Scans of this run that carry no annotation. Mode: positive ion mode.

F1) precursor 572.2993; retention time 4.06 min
ProductMz  Int.
---------------------
171.1501   1.000
172.1514   0.188
199.1431   0.484
227.0993   0.185
229.1574   0.242
230.1140   0.446
231.1154   0.136
245.1274   0.144
474.7400   0.330
475.2409   0.240

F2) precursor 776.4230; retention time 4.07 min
ProductMz  Int.
---------------------
230.1136   0.050
245.1137   1.000
246.1162   0.132
331.1633   0.063
355.1649   0.055
583.3234   0.112
626.3529   0.089
707.4078   0.064
725.4177   0.247
726.4125   0.115

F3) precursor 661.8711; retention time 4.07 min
ProductMz  Int.
---------------------
230.1132   0.157
245.1140   1.000
246.1155   0.156
298.1811   0.055
344.1839   0.040
373.1712   0.042
397.2436   0.057
496.3122   0.129
583.3260   0.083
584.3319   0.076

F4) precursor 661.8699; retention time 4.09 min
ProductMz  Int.
---------------------
101.0712   0.044
244.1307   0.041
245.1137   1.000
246.1176   0.099
397.2415   0.062
455.2622   0.053
496.3138   0.157
497.3141   0.048
583.3276   0.118
584.3272   0.044

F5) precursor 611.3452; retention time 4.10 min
ProductMz  Int.
---------------------
169.1360   0.084
201.1266   0.041
245.1141   1.000
246.1182   0.133
296.1932   0.086
342.1846   0.063
395.2689   0.055
492.3124   0.039
583.3187   0.131
584.3270   0.052

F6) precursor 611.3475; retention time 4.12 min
ProductMz  Int.
---------------------
169.1294   0.051
197.1293   0.085
245.1138   1.000
246.1165   0.126
296.1958   0.063
342.1825   0.059
373.1735   0.048
455.2707   0.054
583.3252   0.139
584.3279   0.046

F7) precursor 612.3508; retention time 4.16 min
ProductMz  Int.
---------------------
171.1529   0.149
199.1447   0.495
227.1034   0.147
245.1119   1.000
287.1500   0.325
296.1996   0.212
344.1821   0.327
395.2641   0.173
583.3219   0.257
584.3294   0.155

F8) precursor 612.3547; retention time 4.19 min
ProductMz  Int.
---------------------
171.1494   0.340
199.1081   0.208
199.1446   1.000
200.1462   0.159
227.1022   0.406
245.1137   0.383
298.2115   0.213
344.1828   0.983
583.3263   0.326
584.3239   0.142

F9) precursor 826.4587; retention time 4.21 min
ProductMz  Int.
---------------------
227.1039   0.126
244.1277   0.105
344.1824   1.000
345.1807   0.194
395.2665   0.107
707.4150   0.202
708.3989   0.127
725.4222   0.596
726.4196   0.244
727.4073   0.113

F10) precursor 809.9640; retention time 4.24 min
ProductMz  Int.
---------------------
213.1252   0.052
244.1232   0.103
245.1133   0.231
263.1466   0.082
360.1894   1.000
361.2029   0.181
362.1986   0.051
445.1315   0.056
459.2487   0.109
460.2535   0.059

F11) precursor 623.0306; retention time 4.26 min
ProductMz  Int.
---------------------
331.9517   0.121
393.9701   0.199
413.9769   0.113
455.9879   0.145
475.9936   0.198
477.9886   0.398
540.0051   1.000
541.0048   0.130
558.0148   0.259
623.0325   0.892

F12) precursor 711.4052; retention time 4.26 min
ProductMz  Int.
---------------------
199.1054   0.074
227.0997   0.202
230.1150   0.059
247.1310   0.079
344.1820   1.000
345.1837   0.299
397.2415   0.147
472.2324   0.079
496.3159   0.229
583.3235   0.152

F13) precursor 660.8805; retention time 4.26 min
ProductMz  Int.
---------------------
169.1313   0.094
197.1298   0.216
199.1100   0.128
227.1006   0.232
229.1533   0.181
245.1109   0.095
296.1981   0.105
344.1795   1.000
345.1859   0.107
583.3279   0.112

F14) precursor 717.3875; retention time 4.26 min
ProductMz  Int.
---------------------
245.1127   1.000
246.1177   0.237
342.1808   0.185
344.1814   0.117
381.2139   0.176
409.2077   0.324
480.2756   0.119
508.2783   0.597
583.3367   0.322
607.3384   0.211

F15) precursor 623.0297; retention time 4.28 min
ProductMz  Int.
---------------------
393.9705   0.176
413.9787   0.124
415.9732   0.141
455.9884   0.145
475.9936   0.184
477.9898   0.347
540.0054   0.860
541.0104   0.124
558.0180   0.317
623.0322   1.000

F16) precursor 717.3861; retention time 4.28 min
ProductMz  Int.
---------------------
245.1131   1.000
246.1188   0.106
381.2094   0.088
409.2109   0.294
410.2128   0.104
508.2772   0.451
509.2817   0.083
583.3246   0.320
584.3242   0.186
607.3474   0.333

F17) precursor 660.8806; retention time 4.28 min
ProductMz  Int.
---------------------
227.1026   0.207
229.1518   0.247
230.1199   0.156
245.1133   0.153
296.1997   0.206
344.1826   1.000
345.1843   0.239
395.2676   0.185
583.3250   0.226
584.3371   0.130

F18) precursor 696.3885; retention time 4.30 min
ProductMz  Int.
---------------------
200.1413   0.233
228.1311   0.128
230.1109   0.076
245.1145   1.000
246.1078   0.057
314.1878   0.064
344.1795   0.121
361.2074   0.063
583.3348   0.326
584.3373   0.079

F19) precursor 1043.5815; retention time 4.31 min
ProductMz  Int.
---------------------
230.1168   0.053
245.1112   1.000
246.1171   0.151
373.1632   0.105
455.2670   0.071
495.1718   0.051
583.3232   0.073
585.3217   0.057
827.4239   0.419
828.4267   0.205

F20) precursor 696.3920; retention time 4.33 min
ProductMz  Int.
---------------------
200.1393   0.180
201.1425   0.076
228.1332   0.188
245.1126   1.000
246.1155   0.095
342.1825   0.051
343.1836   0.062
455.2570   0.077
583.3239   0.208
584.3300   0.063

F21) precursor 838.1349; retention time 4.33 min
ProductMz  Int.
---------------------
244.1279   0.087
245.1150   1.000
246.1161   0.276
340.1675   0.061
342.1866   0.053
455.2566   0.056
583.3300   0.123
653.3584   0.180
654.3680   0.085
827.4217   0.060

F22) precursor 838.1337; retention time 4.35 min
ProductMz  Int.
---------------------
230.1118   0.041
245.1132   1.000
246.1181   0.141
373.1754   0.064
583.3203   0.164
584.3232   0.088
638.3452   0.048
653.3620   0.256
654.3610   0.087
827.4436   0.056

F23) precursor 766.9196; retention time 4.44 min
ProductMz  Int.
---------------------
227.1045   0.175
344.1837   1.000
345.1880   0.313
409.2089   0.284
480.2863   0.171
508.2794   0.768
509.2833   0.246
583.3304   0.447
607.3493   0.462
608.3492   0.161

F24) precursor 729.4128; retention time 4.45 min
ProductMz  Int.
---------------------
200.1373   0.470
227.1031   0.231
228.1334   0.363
245.1107   0.195
342.1749   0.179
344.1835   1.000
345.1865   0.278
555.3246   0.161
583.3210   0.395
584.3250   0.282

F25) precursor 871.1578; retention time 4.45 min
ProductMz  Int.
---------------------
227.1018   0.073
326.1690   0.088
344.1808   1.000
345.1821   0.179
583.3307   0.306
584.3186   0.099
636.3574   0.106
637.3249   0.078
653.3583   0.512
811.3477   0.075

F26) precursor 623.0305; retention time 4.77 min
ProductMz  Int.
---------------------
393.9713   0.187
413.9799   0.137
415.9716   0.145
455.9890   0.215
475.9944   0.179
477.9914   0.355
540.0077   0.915
541.0100   0.107
558.0161   0.332
623.0327   1.000

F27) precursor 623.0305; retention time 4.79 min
ProductMz  Int.
---------------------
393.9711   0.193
413.9766   0.129
415.9720   0.135
455.9847   0.175
475.9933   0.194
477.9889   0.354
540.0064   0.880
541.0104   0.112
558.0154   0.305
623.0319   1.000

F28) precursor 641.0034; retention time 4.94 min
ProductMz  Int.
---------------------
170.1207   0.383
356.9139   0.389
466.8614   0.409
602.0229   1.000

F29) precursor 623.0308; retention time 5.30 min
ProductMz  Int.
---------------------
351.9582   0.094
393.9708   0.164
415.9742   0.152
455.9884   0.150
475.9933   0.182
477.9883   0.406
540.0056   1.000
541.0097   0.104
558.0145   0.313
623.0303   0.880

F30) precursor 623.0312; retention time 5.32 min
ProductMz  Int.
---------------------
393.9694   0.192
413.9758   0.109
415.9746   0.124
455.9877   0.186
475.9939   0.202
477.9900   0.405
540.0063   0.875
541.0056   0.101
558.0154   0.275
623.0319   1.000

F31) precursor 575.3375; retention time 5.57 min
ProductMz  Int.
---------------------
166.0867   0.302
337.2528   0.346
338.2561   0.114
502.3314   1.000
503.3334   0.347
520.3384   0.267
521.3463   0.109
538.3502   0.089
556.3618   0.055
557.3633   0.049

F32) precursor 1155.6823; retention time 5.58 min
ProductMz  Int.
---------------------
155.0670   0.042
578.3549   0.033
596.3151   0.076
600.3304   1.000
601.3256   0.225
602.3285   0.046
881.0082   0.035
1155.6884  0.160

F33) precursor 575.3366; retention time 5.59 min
ProductMz  Int.
---------------------
166.0858   0.389
319.2385   0.080
337.2533   0.342
338.2552   0.130
502.3311   1.000
503.3337   0.490
520.3422   0.232
521.3441   0.135
538.3522   0.082
556.3601   0.098

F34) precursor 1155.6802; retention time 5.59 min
ProductMz  Int.
---------------------
155.0706   0.090
556.3685   0.051
578.3514   0.073
595.3243   0.046
596.3240   0.068
600.3282   1.000
601.3288   0.416
602.3266   0.077
880.4687   0.062
1155.6890  0.203

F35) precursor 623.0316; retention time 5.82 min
ProductMz  Int.
---------------------
393.9708   0.204
413.9776   0.135
415.9705   0.121
455.9887   0.148
475.9945   0.185
477.9889   0.377
540.0059   1.000
541.0092   0.123
558.0132   0.307
623.0320   0.926

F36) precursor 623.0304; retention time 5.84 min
ProductMz  Int.
---------------------
393.9722   0.188
413.9774   0.139
415.9740   0.162
455.9908   0.187
475.9945   0.209
477.9915   0.370
540.0082   1.000
541.0090   0.111
558.0182   0.253
623.0346   0.884

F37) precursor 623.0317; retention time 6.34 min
ProductMz  Int.
---------------------
393.9709   0.217
413.9760   0.161
415.9720   0.141
455.9877   0.129
475.9960   0.186
477.9899   0.369
540.0068   1.000
541.0109   0.123
558.0165   0.352
623.0334   0.882

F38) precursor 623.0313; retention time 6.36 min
ProductMz  Int.
---------------------
393.9709   0.197
413.9757   0.141
415.9742   0.138
455.9917   0.193
475.9962   0.233
477.9888   0.471
540.0063   1.000
541.0074   0.159
558.0191   0.313
623.0328   0.973

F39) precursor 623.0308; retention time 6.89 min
ProductMz  Int.
---------------------
331.9536   0.110
393.9722   0.166
413.9770   0.131
415.9721   0.151
455.9885   0.186
475.9935   0.157
477.9915   0.401
540.0078   1.000
558.0171   0.289
623.0316   0.976

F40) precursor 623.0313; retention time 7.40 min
ProductMz  Int.
---------------------
331.9559   0.102
393.9728   0.148
413.9756   0.120
415.9713   0.120
455.9872   0.174
475.9928   0.197
477.9897   0.308
540.0061   1.000
558.0126   0.329
623.0308   0.869

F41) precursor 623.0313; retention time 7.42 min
ProductMz  Int.
---------------------
393.9720   0.165
413.9790   0.130
415.9719   0.173
455.9868   0.248
475.9932   0.264
477.9911   0.470
540.0061   1.000
541.0067   0.133
558.0184   0.287
623.0328   0.930

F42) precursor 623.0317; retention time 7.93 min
ProductMz  Int.
---------------------
393.9717   0.200
413.9751   0.116
415.9697   0.130
455.9863   0.137
475.9935   0.224
477.9901   0.387
540.0066   1.000
541.0065   0.122
558.0181   0.299
623.0323   0.858

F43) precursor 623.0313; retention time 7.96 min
ProductMz  Int.
---------------------
331.9515   0.129
393.9708   0.207
413.9739   0.114
415.9730   0.144
455.9875   0.149
475.9920   0.255
477.9890   0.405
540.0051   1.000
558.0153   0.368
623.0331   0.848

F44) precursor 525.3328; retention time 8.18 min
ProductMz  Int.
---------------------
123.1213   0.046
133.0860   0.034
177.1102   0.036
193.0441   0.040
283.2614   0.864
284.2696   0.187
417.2689   0.035
471.2779   0.038
525.3362   1.000

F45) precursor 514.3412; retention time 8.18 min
ProductMz  Int.
---------------------
89.0594    0.047
125.1326   0.046
135.0041   0.053
283.2628   1.000
284.2698   0.120
334.1923   0.047
377.2019   0.043
412.3080   0.045

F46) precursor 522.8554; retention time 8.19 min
ProductMz  Int.
---------------------
177.1099   0.063
219.2086   0.056
245.0231   0.057
265.1775   0.065
270.8802   0.057
283.2647   1.000
284.2695   0.228
285.2736   0.076
347.2030   0.072
421.2416   0.083

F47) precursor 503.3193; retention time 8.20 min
ProductMz  Int.
---------------------
91.0529    0.045
159.0934   0.046
177.1070   0.082
283.1809   0.043
283.2620   1.000
284.2633   0.177
285.2721   0.055
438.3508   0.043
501.3773   0.060
503.3185   0.622

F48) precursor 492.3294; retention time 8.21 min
ProductMz  Int.
---------------------
95.0835    0.051
177.1121   0.082
185.0828   0.073
283.2639   1.000
284.1721   0.051
284.2654   0.199
285.2725   0.052
435.2662   0.065

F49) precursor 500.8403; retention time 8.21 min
ProductMz  Int.
---------------------
89.0564    0.044
109.0997   0.040
133.0829   0.057
151.1511   0.041
153.1261   0.035
247.1105   0.034
283.2628   1.000
284.2646   0.118
285.2689   0.065
498.3004   0.034

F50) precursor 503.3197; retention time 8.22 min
ProductMz  Int.
---------------------
177.1084   0.009
239.2396   0.012
283.2621   0.297
284.2639   0.055
499.3288   0.010
501.1666   0.010
501.3761   0.020
503.3197   1.000

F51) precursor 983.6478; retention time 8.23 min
ProductMz  Int.
---------------------
133.0745   0.040
283.2634   0.176
983.6494   1.000

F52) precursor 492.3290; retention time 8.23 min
ProductMz  Int.
---------------------
133.0862   0.089
283.2642   1.000
284.2628   0.155
301.2156   0.036
333.1824   0.038
377.2100   0.050
419.2309   0.060
487.2981   0.040

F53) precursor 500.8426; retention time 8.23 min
ProductMz  Int.
---------------------
133.0834   0.063
183.0762   0.045
283.2627   1.000
284.2684   0.101
427.2691   0.034
498.2907   0.037

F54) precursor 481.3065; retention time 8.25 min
ProductMz  Int.
---------------------
133.0847   0.032
196.0860   0.016
283.2625   0.511
284.2688   0.086
481.3057   1.000

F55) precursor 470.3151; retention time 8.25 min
ProductMz  Int.
---------------------
109.1008   0.044
131.0720   0.050
134.0870   0.051
177.1149   0.092
219.2154   0.050
283.2639   1.000
284.2677   0.123
284.9334   0.050
285.2749   0.075
419.2238   0.043

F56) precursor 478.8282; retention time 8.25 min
ProductMz  Int.
---------------------
89.0598    0.037
109.1002   0.048
111.1144   0.046
133.0859   0.050
137.1360   0.031
214.1834   0.031
283.2628   1.000
284.2666   0.135
337.0013   0.030
476.3098   0.031

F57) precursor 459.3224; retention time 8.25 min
ProductMz  Int.
---------------------
89.0596    0.171
95.0849    0.052
131.0724   0.042
133.0868   0.158
169.9795   0.050
182.9555   0.055
283.2635   1.000
284.2667   0.254
457.3325   0.096
459.3235   0.179

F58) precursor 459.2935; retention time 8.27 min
ProductMz  Int.
---------------------
82.0740    0.053
87.0480    0.062
89.0633    0.053
239.1265   0.049
283.2610   1.000
284.2834   0.063
285.2749   0.056
313.2782   0.072
457.3448   0.226
459.3000   0.376

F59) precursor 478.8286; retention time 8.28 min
ProductMz  Int.
---------------------
89.0596    0.069
95.1119    0.068
107.9685   0.060
123.1168   0.075
177.1152   0.067
187.0443   0.063
239.2336   0.073
240.1084   0.063
283.2638   1.000
284.2676   0.250

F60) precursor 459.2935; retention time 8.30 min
ProductMz  Int.
---------------------
89.0565    0.021
111.1049   0.023
133.0893   0.025
135.0030   0.031
283.2634   0.528
284.2699   0.154
333.1967   0.021
404.2777   0.020
457.3529   0.089
459.2955   1.000

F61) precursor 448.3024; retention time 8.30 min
ProductMz  Int.
---------------------
109.1034   0.042
133.0823   0.040
134.0902   0.042
170.9737   0.041
177.1158   0.077
178.1093   0.039
283.2629   1.000
284.2690   0.214
286.7962   0.042
333.1939   0.074

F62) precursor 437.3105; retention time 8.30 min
ProductMz  Int.
---------------------
89.0653    0.102
133.0863   0.124
151.0887   0.067
175.1507   0.053
283.2639   1.000
284.2681   0.101
397.1971   0.063

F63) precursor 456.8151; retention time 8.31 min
ProductMz  Int.
---------------------
102.0689   0.061
117.0905   0.055
283.2628   1.000
284.2669   0.361
301.1744   0.054

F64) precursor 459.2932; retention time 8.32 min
ProductMz  Int.
---------------------
89.0612    0.048
133.0826   0.103
177.1074   0.051
215.0597   0.060
283.2635   1.000
284.2663   0.115
456.2780   0.070
457.3547   0.122
459.2980   0.937

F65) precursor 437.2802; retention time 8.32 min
ProductMz  Int.
---------------------
188.9286   0.064
283.2618   1.000
284.2715   0.221

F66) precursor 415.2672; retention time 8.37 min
ProductMz  Int.
---------------------
133.0835   0.385
283.2592   1.000
413.3149   0.430

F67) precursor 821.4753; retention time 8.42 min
ProductMz  Int.
---------------------
195.0044   0.092
692.6658   0.063
763.5175   1.000
764.5184   0.195
765.5237   0.096
821.4841   0.073

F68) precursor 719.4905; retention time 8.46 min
ProductMz  Int.
---------------------
719.4886   1.000

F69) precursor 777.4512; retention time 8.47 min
ProductMz  Int.
---------------------
261.0686   0.052
445.9016   0.048
719.4865   1.000
720.4921   0.306
721.5109   0.104
777.4436   0.043

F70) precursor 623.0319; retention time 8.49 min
ProductMz  Int.
---------------------
283.2618   0.090
351.9619   0.099
393.9723   0.179
415.9711   0.103
455.9864   0.133
475.9933   0.142
477.9872   0.367
540.0051   0.906
558.0175   0.231
623.0320   1.000

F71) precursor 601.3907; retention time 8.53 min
ProductMz  Int.
---------------------
226.1952   0.054
279.2092   0.057
284.8665   0.057
320.1361   0.090
543.3805   0.122
544.3966   0.068
601.3922   1.000

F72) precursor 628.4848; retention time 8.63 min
ProductMz  Int.
---------------------
177.1112   0.034
283.2628   1.000
284.2668   0.275
375.2042   0.031

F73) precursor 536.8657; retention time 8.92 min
ProductMz  Int.
---------------------
87.0453    0.067
123.1206   0.075
177.1133   0.098
193.1883   0.076
214.0140   0.076
311.2968   1.000
312.3024   0.314
352.8423   0.074
430.1815   0.081

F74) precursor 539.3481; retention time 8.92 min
ProductMz  Int.
---------------------
133.0866   0.027
282.2957   0.019
299.3029   0.012
300.3148   0.017
311.2960   0.194
312.2982   0.056
313.2989   0.024
336.9233   0.015
537.3889   0.016
539.3480   1.000

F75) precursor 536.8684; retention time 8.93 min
ProductMz  Int.
---------------------
89.0615    0.135
111.0725   0.098
133.0828   0.143
188.1062   0.136
299.2905   0.113
311.2956   1.000
312.2997   0.470

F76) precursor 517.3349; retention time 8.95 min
ProductMz  Int.
---------------------
81.0663    0.027
133.0882   0.047
137.1330   0.023
177.1193   0.023
311.2957   0.525
312.2982   0.175
319.2131   0.020
381.2987   0.077
515.8228   0.027
517.3359   1.000

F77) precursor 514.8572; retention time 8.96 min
ProductMz  Int.
---------------------
133.0880   0.089
177.1149   0.092
188.1053   0.084
311.2947   1.000
312.3051   0.344
395.3156   0.064

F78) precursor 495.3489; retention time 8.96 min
ProductMz  Int.
---------------------
184.9561   0.124
226.9564   0.068
311.2935   1.000
312.2989   0.248

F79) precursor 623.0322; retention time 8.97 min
ProductMz  Int.
---------------------
393.9695   0.173
413.9769   0.168
415.9785   0.129
455.9879   0.172
475.9927   0.202
477.9920   0.427
540.0071   1.000
541.0106   0.114
558.0160   0.314
623.0345   0.704

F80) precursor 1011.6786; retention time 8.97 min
ProductMz  Int.
---------------------
246.8422   0.042
311.2824   0.043
312.2960   0.039
1007.7546  0.058
1011.6833  1.000

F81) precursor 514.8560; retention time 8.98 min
ProductMz  Int.
---------------------
121.1022   0.103
177.1114   0.086
184.8900   0.210
211.0587   0.071
267.2679   0.078
311.2935   1.000
312.3004   0.419
342.3014   0.082
483.2601   0.074

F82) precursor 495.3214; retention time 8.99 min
ProductMz  Int.
---------------------
95.0834    0.008
133.0890   0.012
165.9302   0.008
293.2118   0.007
311.2945   0.217
312.2954   0.044
381.3051   0.007
487.2691   0.007
493.3061   0.008
495.3227   1.000

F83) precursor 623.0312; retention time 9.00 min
ProductMz  Int.
---------------------
393.9728   0.190
413.9781   0.094
415.9712   0.137
455.9866   0.104
475.9949   0.191
477.9912   0.348
540.0074   0.772
541.0078   0.098
558.0247   0.301
623.0308   1.000

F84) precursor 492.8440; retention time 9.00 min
ProductMz  Int.
---------------------
89.0526    0.068
95.0832    0.071
167.9877   0.074
182.9464   0.072
283.1714   0.065
310.8341   0.065
311.2964   1.000
437.4115   0.067
487.3769   0.070
490.3156   0.071

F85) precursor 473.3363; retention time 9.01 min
ProductMz  Int.
---------------------
81.0677    0.078
115.0713   0.054
135.0063   0.050
146.0242   0.046
177.1102   0.048
200.9517   0.047
311.2962   1.000
312.2923   0.131
471.3643   0.073

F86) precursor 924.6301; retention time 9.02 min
ProductMz  Int.
---------------------
305.2334   0.011
358.7736   0.010
922.0192   0.047
924.6334   1.000

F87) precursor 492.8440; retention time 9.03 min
ProductMz  Int.
---------------------
105.0699   0.072
133.0836   0.100
144.0796   0.066
311.2936   1.000
312.2942   0.187

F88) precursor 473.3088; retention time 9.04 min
ProductMz  Int.
---------------------
89.0582    0.083
100.0212   0.044
113.0576   0.024
133.0863   0.044
146.0287   0.027
311.2930   0.388
312.2981   0.130
313.3019   0.027
471.3534   0.020
473.3071   1.000

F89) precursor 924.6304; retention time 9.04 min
ProductMz  Int.
---------------------
922.0087   0.013
924.6299   1.000

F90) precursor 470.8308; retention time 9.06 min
ProductMz  Int.
---------------------
205.1953   0.131
311.2926   1.000
312.3030   0.211

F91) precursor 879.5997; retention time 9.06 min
ProductMz  Int.
---------------------
311.2943   0.005
879.6023   1.000

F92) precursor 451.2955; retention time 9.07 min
ProductMz  Int.
---------------------
111.1156   0.089
133.0814   0.086
311.2934   1.000
312.2990   0.114
451.2997   0.373

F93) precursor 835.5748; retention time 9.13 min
ProductMz  Int.
---------------------
835.5738   1.000

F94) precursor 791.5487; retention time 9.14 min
ProductMz  Int.
---------------------
791.5482   1.000

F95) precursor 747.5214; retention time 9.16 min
ProductMz  Int.
---------------------
311.2917   0.005
747.5222   1.000

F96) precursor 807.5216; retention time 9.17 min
ProductMz  Int.
---------------------
161.0157   0.046
164.8853   0.041
181.1726   0.050
294.9447   0.052
311.2902   0.051
747.5212   0.134
748.5544   0.085
749.5363   0.089
805.5483   0.046
807.5197   1.000

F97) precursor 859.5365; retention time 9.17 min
ProductMz  Int.
---------------------
133.0850   0.107
177.1135   0.048
221.1372   0.060
311.2952   1.000
312.3000   0.164
355.3173   0.072
791.5515   0.434
792.5472   0.215
793.5546   0.127
857.6107   0.042

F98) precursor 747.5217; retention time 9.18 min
ProductMz  Int.
---------------------
747.5223   1.000

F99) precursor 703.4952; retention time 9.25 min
ProductMz  Int.
---------------------
703.4962   1.000

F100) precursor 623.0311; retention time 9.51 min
ProductMz  Int.
---------------------
331.9550   0.118
393.9708   0.213
413.9799   0.143
415.9744   0.111
455.9912   0.161
475.9941   0.194
477.9898   0.414
540.0071   1.000
558.0182   0.241
623.0352   0.843

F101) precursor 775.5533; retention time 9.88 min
ProductMz  Int.
---------------------
194.9992   0.061
378.2084   0.084
775.5516   1.000

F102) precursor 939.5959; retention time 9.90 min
ProductMz  Int.
---------------------
446.8176   0.032
939.5942   1.000

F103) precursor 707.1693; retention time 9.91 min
ProductMz  Int.
---------------------
225.0618   0.077
299.0618   0.070
339.3228   0.073
355.0734   0.088
357.0652   0.054
361.0245   0.097
371.1112   0.064
375.0737   0.049
431.0893   0.048
707.1674   1.000

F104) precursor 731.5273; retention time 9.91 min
ProductMz  Int.
---------------------
195.0004   0.039
299.0612   0.039
311.2517   0.033
339.2862   0.041
731.5231   1.000

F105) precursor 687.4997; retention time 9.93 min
ProductMz  Int.
---------------------
180.1832   0.028
195.0024   0.032
289.0333   0.042
359.0427   0.030
687.4985   1.000

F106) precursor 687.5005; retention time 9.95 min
ProductMz  Int.
---------------------
79.0511    0.032
180.0927   0.022
189.1639   0.021
193.0240   0.031
384.8817   0.024
685.4432   0.024
687.5046   1.000

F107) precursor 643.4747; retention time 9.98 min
ProductMz  Int.
---------------------
82.9461    0.042
193.0443   0.059
201.1326   0.039
204.0685   0.055
327.3234   0.045
377.3443   0.039
643.4740   1.000

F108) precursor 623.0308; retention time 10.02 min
ProductMz  Int.
---------------------
331.9549   0.122
393.9714   0.203
413.9766   0.102
415.9711   0.171
455.9873   0.219
475.9937   0.198
477.9899   0.393
540.0056   1.000
558.0165   0.355
623.0323   0.950

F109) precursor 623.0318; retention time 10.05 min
ProductMz  Int.
---------------------
331.9542   0.097
393.9701   0.197
413.9775   0.120
415.9716   0.113
455.9880   0.167
475.9948   0.179
477.9893   0.362
540.0043   1.000
558.0175   0.279
623.0306   0.899

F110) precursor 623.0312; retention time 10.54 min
ProductMz  Int.
---------------------
393.9704   0.145
413.9768   0.085
415.9701   0.119
455.9876   0.148
475.9951   0.185
477.9884   0.338
540.0056   0.847
541.0069   0.112
558.0167   0.275
623.0323   1.000

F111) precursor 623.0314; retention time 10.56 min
ProductMz  Int.
---------------------
393.9715   0.182
413.9784   0.139
415.9765   0.156
455.9876   0.187
475.9969   0.213
477.9895   0.430
540.0072   1.000
541.0074   0.138
558.0185   0.353
623.0332   0.987

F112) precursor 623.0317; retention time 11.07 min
ProductMz  Int.
---------------------
331.9546   0.098
393.9676   0.203
415.9729   0.114
455.9892   0.152
475.9935   0.226
477.9881   0.338
540.0056   0.800
541.0069   0.119
558.0162   0.272
623.0315   1.000

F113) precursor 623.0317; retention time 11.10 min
ProductMz  Int.
---------------------
393.9702   0.193
413.9767   0.097
415.9737   0.135
455.9879   0.166
475.9926   0.171
477.9878   0.352
540.0057   0.880
541.0100   0.115
558.0149   0.333
623.0338   1.000

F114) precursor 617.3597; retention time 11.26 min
ProductMz  Int.
---------------------
219.1744   1.000
317.1149   0.276
449.3011   0.231
511.0641   0.234
522.7775   0.199
528.3452   0.192
615.4428   0.359
615.5800   0.760

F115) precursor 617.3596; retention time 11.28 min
ProductMz  Int.
---------------------
189.1010   0.154
219.1754   1.000
220.1733   0.175
336.1264   0.476
338.1196   0.228
351.1255   0.175
354.1322   0.139
355.1226   0.180
615.4478   0.250
615.5765   0.400

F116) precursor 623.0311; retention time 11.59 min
ProductMz  Int.
---------------------
289.9428   0.119
329.9622   0.110
413.9741   0.138
415.9734   0.240
455.9896   0.115
475.9924   0.234
477.9907   0.308
540.0051   0.852
558.0179   0.265
623.0303   1.000

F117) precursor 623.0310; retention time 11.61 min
ProductMz  Int.
---------------------
393.9746   0.083
413.9775   0.101
415.9787   0.098
455.9844   0.080
475.9947   0.186
477.9905   0.252
540.0070   0.745
541.0003   0.059
558.0210   0.250
623.0316   1.000

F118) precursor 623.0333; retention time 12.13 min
ProductMz  Int.
---------------------
158.9621   0.291
176.0663   0.297
351.9529   0.206
411.9839   0.337
415.9622   0.271
453.2194   0.412
457.9944   0.239
475.9829   0.255
540.0000   1.000
621.4003   0.206

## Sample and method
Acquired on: maXis
Time: 0 h
Treatment: Phenalanocholic acid
Setting: bioreactor
Data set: Bile Acid Bioreactor Samples
Tags: Bile Acids
